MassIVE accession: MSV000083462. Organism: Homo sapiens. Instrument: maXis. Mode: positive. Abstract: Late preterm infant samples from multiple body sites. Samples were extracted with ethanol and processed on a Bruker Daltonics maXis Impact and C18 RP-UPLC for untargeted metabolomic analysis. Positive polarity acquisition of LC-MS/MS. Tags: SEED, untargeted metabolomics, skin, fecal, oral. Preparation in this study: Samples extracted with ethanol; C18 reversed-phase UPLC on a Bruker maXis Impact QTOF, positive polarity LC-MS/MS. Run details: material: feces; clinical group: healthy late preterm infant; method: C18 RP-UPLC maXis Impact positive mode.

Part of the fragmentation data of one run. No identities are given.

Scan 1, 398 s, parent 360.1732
big peaks	105.0320,163.0720
mid-size peaks	164.0753,215.0179
small peaks	106.0353,178.9969,197.0072

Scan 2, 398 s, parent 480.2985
big peaks	339.2821
mid-size peaks	105.0317,149.0579,163.0721,308.2880,313.2668,340.2837
small peaks	98.9824,155.0078,173.0149,233.0741,341.2927

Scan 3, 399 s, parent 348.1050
big peaks	105.0316,149.0561,215.0196
mid-size peaks	106.0347,163.0729,164.0752,165.0808,178.9979,197.0084
small peaks	77.0392,81.0713,160.9909,333.2818

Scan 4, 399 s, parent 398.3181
big peaks	85.0277,398.3180
mid-size peaks	144.1000,339.2469
small peaks	105.0319,109.1010,135.1134,219.2016,237.2124,340.2463

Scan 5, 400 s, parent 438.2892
big peaks	266.2787
mid-size peaks	155.0673,267.2822,284.2886,364.2560,438.2910
small peaks	155.0081,285.2919,420.2798

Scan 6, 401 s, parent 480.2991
big peaks	104.1051,149.0569,184.0693,313.2673,339.2828
mid-size peaks	98.9835,124.9974,155.0074,233.0757,308.2891,340.2893
small peaks	86.0950,95.0847,121.1017,163.0731,173.0179,309.2910,359.1796

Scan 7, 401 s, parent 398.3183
big peaks	85.0280,398.3189
mid-size peaks	144.0996,339.2470
small peaks	86.0323,121.0993,135.1146,219.2066

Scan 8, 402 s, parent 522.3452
big peaks	184.0695
mid-size peaks	104.1055,522.3450
small peaks	86.0959,124.9970,185.0727,339.2828,504.3350

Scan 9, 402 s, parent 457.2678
big peaks	457.2678
mid-size peaks	454.1826
small peaks	133.0845,136.9200,149.0560,163.0719,172.9406,313.1554,369.1514,455.1839

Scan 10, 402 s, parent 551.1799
big peaks	149.0568
mid-size peaks	105.0318,150.0599
small peaks	193.0821

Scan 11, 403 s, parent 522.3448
big peaks	184.0693
mid-size peaks	104.1054,522.3442
small peaks	86.0958,124.9976,185.0726,339.2825

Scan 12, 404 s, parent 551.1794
big peaks	149.0568
mid-size peaks	105.0318,150.0602
small peaks	193.0819

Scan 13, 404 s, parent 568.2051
big peaks	149.0565
mid-size peaks	105.0315,150.0599,193.0810

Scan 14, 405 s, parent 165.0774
big peaks	95.0480,105.0333
mid-size peaks	77.0385,106.0362

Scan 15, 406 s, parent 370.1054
big peaks	105.0318,163.0721
mid-size peaks	106.0353
small peaks	95.0479,164.0748,209.0211,253.0096

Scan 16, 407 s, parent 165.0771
big peaks	95.0478,105.0333
mid-size peaks	77.0385,106.0360

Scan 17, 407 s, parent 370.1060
big peaks	105.0318,163.0716
mid-size peaks	106.0359,253.0085
small peaks	95.0482,164.0742

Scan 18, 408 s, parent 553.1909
big peaks	553.1922
mid-size peaks	149.0565,333.0871,431.1570
small peaks	105.0311,106.0474,125.0938,150.0604,163.0728,193.0805,233.0718,293.2046,334.0899,388.3011,432.1611

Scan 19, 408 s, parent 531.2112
big peaks	105.0317,163.0716,362.1196,399.1025,503.1268
mid-size peaks	149.0564,164.0749,215.0175,301.1027,319.0422,381.0919,400.1058,504.1303,521.1358
small peaks	106.0351,197.0077,363.1229,522.1406

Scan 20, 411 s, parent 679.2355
big peaks	365.1269
mid-size peaks	133.0827,337.0968,366.1298
small peaks	89.0591,338.0997

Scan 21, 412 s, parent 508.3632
big peaks	104.1050,184.0690,339.2807
mid-size peaks	86.0949,105.0312,124.9967,155.0059,163.0713,340.2847,362.1182,399.0996,503.1251,508.3637
small peaks	98.9831,185.0744,301.1034,504.1312,506.3474

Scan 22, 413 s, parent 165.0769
big peaks	95.0474,105.0332
mid-size peaks	77.0383,106.0357
small peaks	96.0505

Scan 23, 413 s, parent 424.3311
big peaks	85.0272,424.3311
mid-size peaks	144.0988,337.1939
small peaks	81.0698,83.0856,86.0304,95.0832,105.0299,109.0986,135.1124,137.0920,147.1126,152.9921,165.0870,180.9859,215.0157,355.2056

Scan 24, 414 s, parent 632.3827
big peaks	89.0586,121.0617,133.0828,177.1071,247.1997
mid-size peaks	102.0665,124.0778,144.0736,146.0909,147.0761,165.0863,166.0863,221.1325,291.2238,337.1963,407.1935,451.2189,495.2423

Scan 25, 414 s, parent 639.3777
big peaks	89.0581,121.0618,133.0826,166.0861,177.1078,247.1995,291.2241,407.1938,451.2159,637.3541,637.6892
mid-size peaks	87.0423,102.0654,124.0778,144.0739,165.0869,188.0990,495.2430

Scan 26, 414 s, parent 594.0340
big peaks	89.0597,121.0635,133.0848,177.1106,247.2030
mid-size peaks	85.1013,102.0669,124.0800,144.0762,146.0918,147.0790,165.0889,166.0897,221.1347,291.2284,407.1992,451.2249,495.2523

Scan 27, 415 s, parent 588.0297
big peaks	89.0599,121.0635,133.0847,177.1103,247.2033
mid-size peaks	80.0550,87.0443,102.0677,124.0796,144.0759,146.0926,147.0786,165.0892,248.2053,291.2294,407.1996,451.2258,495.2496

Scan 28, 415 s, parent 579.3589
big peaks	89.0597,121.0634,133.0847,177.1103,247.2025
mid-size peaks	87.0449,102.0669,124.0796,144.0759,146.0921,147.0787,165.0898,166.0887,221.1357,291.2288,407.2000,451.2248,495.2490

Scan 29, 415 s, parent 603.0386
big peaks	89.0597,121.0632,133.0848,177.1102,247.2024
mid-size peaks	87.0443,102.0672,124.0797,144.0751,146.0928,147.0787,165.0897,166.0880,291.2271,365.1314,407.1976,451.2243,495.2491

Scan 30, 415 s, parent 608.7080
big peaks	89.0597,121.0635,133.0844,177.1098,247.2024,407.1992,451.2267,605.4161,606.4207
mid-size peaks	102.0671,124.0792,144.0761,147.0778,165.0881,166.0894,221.1362,291.2265,495.2491

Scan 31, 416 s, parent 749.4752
big peaks	89.0612,133.0869,177.1135,247.2070,291.2330,746.4467,746.9509
mid-size peaks	102.0691,121.0661,124.0821,144.0784,146.0954,147.0813,155.1006,165.0923,166.0928,407.2062,747.4567

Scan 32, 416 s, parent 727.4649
big peaks	89.0614,133.0870,177.1132,247.2070,291.2340,724.4333,724.9352
mid-size peaks	102.0690,121.0657,124.0821,144.0786,146.0953,147.0815,155.1007,165.0923,166.0924,221.1392,725.4393

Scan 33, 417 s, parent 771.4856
big peaks	89.0614,133.0870,177.1132,247.2070,291.2336,768.4589,768.9638
mid-size peaks	102.0691,121.0656,124.0819,144.0786,147.0816,155.0998,165.0918,166.0916,221.1400,451.2340,769.4720

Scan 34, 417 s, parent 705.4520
big peaks	133.0868,247.2070,365.1389
mid-size peaks	87.0457,89.0610,102.0689,121.0659,124.0819,146.0948,155.1006,165.0924,177.1133,221.1396,291.2337,366.1415,702.4199,702.9228,703.4227

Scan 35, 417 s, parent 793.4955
big peaks	89.0615,133.0868,177.1133,247.2070,291.2338,790.4722,790.9805
mid-size peaks	121.0657,144.0782,147.0815,165.0921,166.0913,188.1046,221.1397,407.2075,451.2328,495.2608,791.4861

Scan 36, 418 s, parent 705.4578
big peaks	89.0620,133.0881,177.1150,247.2093,291.2361,365.1417,702.4259,702.9279
mid-size peaks	87.0468,102.0698,121.0670,124.0829,146.0963,147.0826,155.1021,165.0928,366.1440,703.4291

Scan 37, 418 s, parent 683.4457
big peaks	89.0620,121.0669,133.0882,177.1147,247.2095,291.2364,680.4114,680.9135
mid-size peaks	102.0696,124.0827,144.0797,146.0963,147.0826,155.1018,165.0930,221.1419,248.2116,681.4183

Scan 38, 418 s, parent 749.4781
big peaks	89.0620,133.0881,177.1152,247.2093,291.2363,746.4522,746.9565
mid-size peaks	102.0699,121.0666,124.0831,144.0795,147.0827,155.1025,165.0941,166.0932,407.2109,451.2356,747.4617

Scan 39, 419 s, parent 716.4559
big peaks	89.0620,133.0880,177.1152,247.2091,291.2360
mid-size peaks	85.1040,121.0669,144.0797,147.0826,165.0940,166.0926,188.1065,221.1423,292.2391,407.2097,451.2372,495.2646,713.4235

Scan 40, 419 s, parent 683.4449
big peaks	89.0626,121.0672,133.0890,177.1158,247.2108,291.2377,680.4156,680.9177
mid-size peaks	87.0467,102.0702,124.0838,144.0800,147.0833,165.0947,248.2136,407.2112,451.2395,681.4202

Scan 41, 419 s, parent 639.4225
big peaks	89.0625,121.0675,133.0888,177.1158,247.2103,291.2378,636.3881,636.8898
mid-size peaks	85.1036,102.0706,124.0835,147.0831,155.1031,165.0945,166.0945,248.2142,451.2395,637.3920

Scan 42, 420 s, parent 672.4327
big peaks	89.0626,133.0888,177.1160,247.2102,291.2371,451.2403
mid-size peaks	87.0473,121.0676,144.0799,147.0837,165.0947,166.0937,221.1427,248.2138,363.1844,407.2122,495.2672,539.2943

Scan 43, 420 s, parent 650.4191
big peaks	89.0623,133.0887,177.1158,247.2102,291.2373,407.2117,451.2395
mid-size peaks	85.1042,121.0677,144.0800,147.0836,165.0935,166.0947,221.1416,248.2147,337.1109,363.1843,495.2651

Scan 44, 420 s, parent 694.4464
big peaks	89.0624,133.0888,177.1160,247.2106,291.2375,407.2119,451.2400
mid-size peaks	121.0677,144.0803,147.0836,165.0947,166.0941,188.1076,221.1425,248.2143,363.1846,495.2668,691.4141

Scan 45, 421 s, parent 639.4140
big peaks	89.0627,121.0673,133.0888,177.1156,247.2102,291.2375,636.3884,636.8898,637.3933
mid-size peaks	102.0704,124.0841,144.0799,147.0837,165.0941,166.0946,248.2137,407.2130,451.2392

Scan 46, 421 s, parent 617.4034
big peaks	89.0624,121.0676,133.0887,177.1160,247.2104,291.2372,540.0166,614.3738,614.8764,615.3774
mid-size peaks	102.0705,124.0837,144.0802,147.0836,165.0944,451.2393,477.9971,558.0276

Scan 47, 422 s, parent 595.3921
big peaks	89.0626,121.0672,133.0887,177.1158,247.2106,592.3614,592.8632,593.3639
mid-size peaks	87.0470,102.0704,124.0836,144.0798,147.0837,165.0948,166.0943,291.2384,407.2124,451.2398

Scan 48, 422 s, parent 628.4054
big peaks	89.0625,121.0680,133.0891,177.1157,247.2109,291.2381,407.2120,451.2388
mid-size peaks	144.0805,147.0832,149.0993,165.0949,166.0930,221.1422,363.1844,495.2669,539.2944,625.3743

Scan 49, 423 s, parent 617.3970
big peaks	89.0626,121.0674,133.0889,177.1156,247.2097,477.9966,540.0153,558.0255,614.3729,614.8738
mid-size peaks	87.0467,144.0799,147.0840,165.0940,291.2376,407.2115,476.0007,615.3754

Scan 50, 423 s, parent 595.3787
big peaks	89.0622,121.0674,133.0885,177.1160,247.2105,592.3597,592.8604,593.3640
mid-size peaks	85.1042,102.0705,124.0836,144.0800,147.0833,165.0938,166.0942,291.2374,407.2113,451.2378

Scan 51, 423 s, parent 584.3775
big peaks	89.0628,121.0674,133.0886,177.1157,247.2097,291.2377,407.2121,451.2395
mid-size peaks	144.0797,147.0829,149.0988,155.0136,165.0946,166.0940,248.2127,363.1854,495.2639,581.3414

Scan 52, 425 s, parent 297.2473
big peaks	95.0878,169.1254,169.1609,183.1411
mid-size peaks	79.0580,81.0728,93.0722,109.1044,121.1038,135.1194,155.1456,184.1441,251.2405
small peaks	83.0879,107.0871,113.0624,141.1303,279.2351

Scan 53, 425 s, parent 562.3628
big peaks	89.0625,121.0670,133.0878,149.0623,163.0781,165.0914,177.1153,247.2094,291.2376,347.1163,407.2117,445.1907,451.2389
mid-size peaks	105.0352,144.0802,147.0826,363.1836,495.2658

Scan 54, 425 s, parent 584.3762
big peaks	89.0620,121.0675,133.0883,177.1150,247.2085,451.2394
mid-size peaks	85.1035,124.0819,144.0796,147.0833,149.0981,155.0137,165.0934,241.2208,291.2366,363.1840,407.2106,495.2663

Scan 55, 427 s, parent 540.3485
big peaks	89.0630,102.0574,121.0678,133.0887,177.1160,247.2093,253.1377,291.2362,299.1446,341.3098,407.2123,451.2367
mid-size peaks	147.0831,149.0989,163.0775,165.0931,241.2198,538.3427

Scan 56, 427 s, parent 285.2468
big peaks	81.0723,95.0881,109.1037,285.2464
mid-size peaks	67.0550,69.0723,83.0883,85.1038,89.0617,123.1209,211.2108,229.2197,247.2319
small peaks	71.0871,96.0918,97.1046,107.0886,125.0954

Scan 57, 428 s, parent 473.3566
big peaks	112.0308,217.1310,223.0530,303.1902,322.2320,473.3518
mid-size peaks	121.0361,131.0040,149.0146,167.0257,285.1760,322.7364,359.2159,377.2276,470.2529
small peaks	174.0756,304.1911,371.2171

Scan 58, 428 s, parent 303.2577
big peaks	85.1030,95.0875,109.1039,211.2084,285.2470
mid-size peaks	71.0880,81.0716,111.1205,123.1199,137.1348,193.1963,212.2101,229.2186,247.2264
small peaks	67.0569,83.0871,103.0788,124.1219

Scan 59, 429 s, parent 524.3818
big peaks	184.0769
mid-size peaks	104.1096,524.3823
small peaks	86.0991,125.0025,185.0799,341.3120,506.3703

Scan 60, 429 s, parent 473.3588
big peaks	112.0310,217.1320,223.0528,473.3545
mid-size peaks	121.0365,131.0046,149.0146,303.1884,322.2335,359.2157,377.2280
small peaks	95.0880,133.0896,167.0244,285.1801,322.7336,470.2533,471.3013

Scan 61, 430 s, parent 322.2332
big peaks	112.0312,131.0051,149.0154,167.0259,223.0519,303.1903
mid-size peaks	93.0249,121.0358,285.1780,304.1913
small peaks	81.0721,98.9790,99.0238,103.0266,137.0070,217.1302,267.1655,286.1857

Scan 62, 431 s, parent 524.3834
big peaks	184.0775
mid-size peaks	104.1099,524.3832
small peaks	86.0995,125.0026,185.0812,341.3131,521.3204

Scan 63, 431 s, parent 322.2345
big peaks	112.0321,131.0036,149.0156,167.0276,223.0541,285.1796,303.1906
mid-size peaks	93.0222,95.0900,99.0242,109.1051,121.0382,147.1200,303.1470,304.1940
small peaks	121.1018,259.0907,286.1875

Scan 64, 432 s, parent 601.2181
big peaks	601.2176
mid-size peaks	233.0831,381.1024
small peaks	89.0630,133.0892,149.0621,163.0794,177.1166,234.0860,261.2265,365.1426,382.1047,479.1774,480.1826

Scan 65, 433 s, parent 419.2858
big peaks	419.2861
small peaks	89.0612,105.0353,111.1193,133.0888,141.0219,142.0598,151.0039,163.0565,163.0776,169.0170,177.1140,179.0513,180.9944,207.0488,293.1424,415.1904,417.2708

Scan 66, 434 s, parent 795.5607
big peaks	795.5616
small peaks	89.0622,133.0886,177.1154,792.6169,793.4944,793.5474

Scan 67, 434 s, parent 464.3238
big peaks	89.0620,133.0884,177.1159,415.1928,433.2028
mid-size peaks	71.0889,85.1035,87.0459,117.0950,283.1828,333.1915,337.1676,416.1948,417.1978,419.2360,434.2073,451.2136,461.2958

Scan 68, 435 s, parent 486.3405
big peaks	89.0634,133.0884,177.1162,333.1930
mid-size peaks	85.1046,87.0477,121.0673,124.0851,134.0926,135.0839,144.0795,155.1024,163.0793,221.1424,247.2098,289.1685,305.1761,375.2095

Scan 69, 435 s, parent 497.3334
big peaks	497.3310
mid-size peaks	89.0628,133.0882,494.3209,494.8224
small peaks	73.0321,85.1051,102.0702,131.0741,144.0801,177.1156,184.0771,207.0581,333.1961,433.2057,494.2638,495.3265,495.8229

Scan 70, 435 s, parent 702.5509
big peaks	89.0625,133.0889,177.1160,702.5508
mid-size peaks	85.1040,113.1358,221.1428,315.2973,365.1432,685.5239,686.5303
small peaks	99.1190,117.0937,131.0730,134.0927,175.0992,183.2146,503.3169

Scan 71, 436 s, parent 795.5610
big peaks	795.5609
small peaks	133.0890,177.1147,793.5448

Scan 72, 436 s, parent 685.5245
big peaks	89.0629,133.0887,177.1156,683.4441
mid-size peaks	85.1047,117.0929
small peaks	71.0876,87.0470,99.1191,131.0723,134.0937,175.1030,221.1423,315.2960,385.1888,682.4109,683.9268,685.5222

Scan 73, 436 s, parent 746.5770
big peaks	89.0625,133.0888,177.1164,746.5776
mid-size peaks	85.1045,113.1339,221.1427,315.2967,729.5514,730.5538
small peaks	117.0944,127.1510,134.0925,178.1189,183.2146,265.1682,271.2672,547.3451

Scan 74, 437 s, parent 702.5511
big peaks	89.0626,133.0888,177.1157,702.5493
mid-size peaks	85.1041,221.1425,315.2965,365.1423,685.5258,686.5291
small peaks	71.0883,99.1206,113.1350,117.0936,127.1506,134.0932,265.1691,503.3156
